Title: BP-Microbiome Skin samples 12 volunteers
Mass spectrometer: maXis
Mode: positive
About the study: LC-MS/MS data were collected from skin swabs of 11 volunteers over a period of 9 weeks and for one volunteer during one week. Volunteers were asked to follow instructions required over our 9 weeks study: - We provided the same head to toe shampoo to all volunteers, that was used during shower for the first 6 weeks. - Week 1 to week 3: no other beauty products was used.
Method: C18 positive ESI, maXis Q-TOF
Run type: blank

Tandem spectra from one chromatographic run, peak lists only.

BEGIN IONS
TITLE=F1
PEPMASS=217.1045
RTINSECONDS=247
123.045 46
143.968 43
144.101 42
184.942 66
191.045 13
197.949 42
199.968 34
217.102 100
END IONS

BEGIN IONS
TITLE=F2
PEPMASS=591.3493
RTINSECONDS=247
180.092 18
191.084 22
192.089 22
247.929 19
278.192 100
278.241 21
279.188 27
372.817 21
534.014 21
534.211 22
END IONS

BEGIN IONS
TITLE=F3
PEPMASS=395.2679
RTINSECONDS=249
118.086 100
137.105 20
173.057 24
173.156 22
233.134 23
272.950 17
303.186 17
315.070 25
335.870 22
351.936 20
END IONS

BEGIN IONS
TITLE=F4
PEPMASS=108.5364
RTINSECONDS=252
88.021 28
89.508 36
96.642 25
97.519 22
98.513 100
98.559 12
106.033 36
END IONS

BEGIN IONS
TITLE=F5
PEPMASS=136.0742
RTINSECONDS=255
119.064 55
124.051 61
136.078 100
END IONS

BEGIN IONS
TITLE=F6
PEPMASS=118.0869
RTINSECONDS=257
99.043 9
118.088 100
END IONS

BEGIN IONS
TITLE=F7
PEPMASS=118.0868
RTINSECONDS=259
116.978 10
117.056 4
117.092 3
117.995 14
118.062 9
118.088 100
END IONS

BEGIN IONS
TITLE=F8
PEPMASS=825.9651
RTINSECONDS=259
271.074 17
285.896 19
332.969 18
376.912 19
429.132 17
467.918 16
486.812 16
520.833 17
581.936 16
825.961 100
END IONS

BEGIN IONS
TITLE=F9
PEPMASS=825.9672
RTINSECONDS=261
427.906 23
446.932 22
470.911 21
532.948 21
561.916 23
581.921 23
600.912 23
693.940 26
823.011 21
825.964 100
END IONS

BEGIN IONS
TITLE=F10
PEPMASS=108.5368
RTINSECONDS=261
87.003 100
END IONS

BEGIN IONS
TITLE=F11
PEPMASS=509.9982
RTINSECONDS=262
140.073 37
329.983 37
365.130 23
467.269 24
498.501 22
498.572 38
500.469 25
507.490 100
507.584 23
508.032 36
END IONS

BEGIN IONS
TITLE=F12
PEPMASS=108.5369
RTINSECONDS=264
87.003 100
90.947 82
99.114 15
END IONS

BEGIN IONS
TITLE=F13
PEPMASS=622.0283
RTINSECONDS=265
161.051 33
248.922 33
268.098 31
272.825 37
291.952 41
330.955 30
331.939 35
540.001 40
600.990 32
622.019 100
END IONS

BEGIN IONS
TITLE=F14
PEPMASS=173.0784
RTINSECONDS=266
109.104 45
114.093 43
173.078 100
END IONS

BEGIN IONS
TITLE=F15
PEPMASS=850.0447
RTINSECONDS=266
359.938 36
418.988 34
510.212 36
563.953 66
643.126 41
655.995 42
728.044 42
808.001 100
809.005 49
850.038 43
END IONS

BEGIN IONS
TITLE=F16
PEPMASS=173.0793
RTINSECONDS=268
156.003 55
157.090 30
173.079 100
END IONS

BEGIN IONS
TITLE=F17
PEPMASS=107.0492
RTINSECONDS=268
94.711 26
97.035 38
107.052 100
END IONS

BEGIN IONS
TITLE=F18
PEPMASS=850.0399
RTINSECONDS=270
159.064 43
277.965 44
303.152 41
470.998 51
485.020 43
513.058 42
544.002 64
675.987 67
706.475 46
808.004 100
END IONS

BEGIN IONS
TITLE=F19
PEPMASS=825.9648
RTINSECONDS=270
299.927 52
334.167 48
337.910 48
470.899 53
529.366 60
545.919 62
581.929 47
610.969 56
802.059 52
825.968 100
END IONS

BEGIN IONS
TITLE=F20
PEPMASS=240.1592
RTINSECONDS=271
83.091 100
89.063 97
163.076 91
175.034 32
179.005 83
197.015 55
199.111 38
219.972 98
223.129 63
END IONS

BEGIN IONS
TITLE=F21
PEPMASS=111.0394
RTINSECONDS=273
91.023 97
92.981 66
96.013 100
99.025 97
109.039 89
END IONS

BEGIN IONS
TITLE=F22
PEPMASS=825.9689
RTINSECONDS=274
335.903 15
425.996 15
450.908 20
469.911 14
690.868 14
694.955 15
815.209 19
823.006 15
824.299 18
825.963 100
END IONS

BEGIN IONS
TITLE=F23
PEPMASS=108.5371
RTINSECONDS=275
87.003 83
98.019 100
END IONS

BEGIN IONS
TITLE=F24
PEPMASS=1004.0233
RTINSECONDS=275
80.945 55
267.948 61
329.235 44
427.162 36
576.777 58
631.277 41
857.987 36
943.987 70
944.991 100
945.694 42
END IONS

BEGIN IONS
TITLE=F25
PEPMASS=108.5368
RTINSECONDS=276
87.008 46
96.011 40
97.747 7
98.509 100
99.199 8
END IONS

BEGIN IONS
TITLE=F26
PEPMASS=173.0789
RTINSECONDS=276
114.092 87
131.972 25
149.939 36
155.080 27
173.077 100
END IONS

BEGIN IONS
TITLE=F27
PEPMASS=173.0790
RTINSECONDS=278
114.085 48
173.082 100
END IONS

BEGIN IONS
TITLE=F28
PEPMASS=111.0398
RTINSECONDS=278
79.018 54
87.003 48
88.023 74
97.028 100
98.920 10
99.014 51
100.032 49
105.014 43
END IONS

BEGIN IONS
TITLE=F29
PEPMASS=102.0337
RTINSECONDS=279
102.091 66
102.130 100
END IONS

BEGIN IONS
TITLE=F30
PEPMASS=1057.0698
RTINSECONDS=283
136.073 86
292.193 39
293.227 44
454.876 43
640.778 49
832.269 39
944.003 100
944.971 48
958.423 41
1009.038 38
END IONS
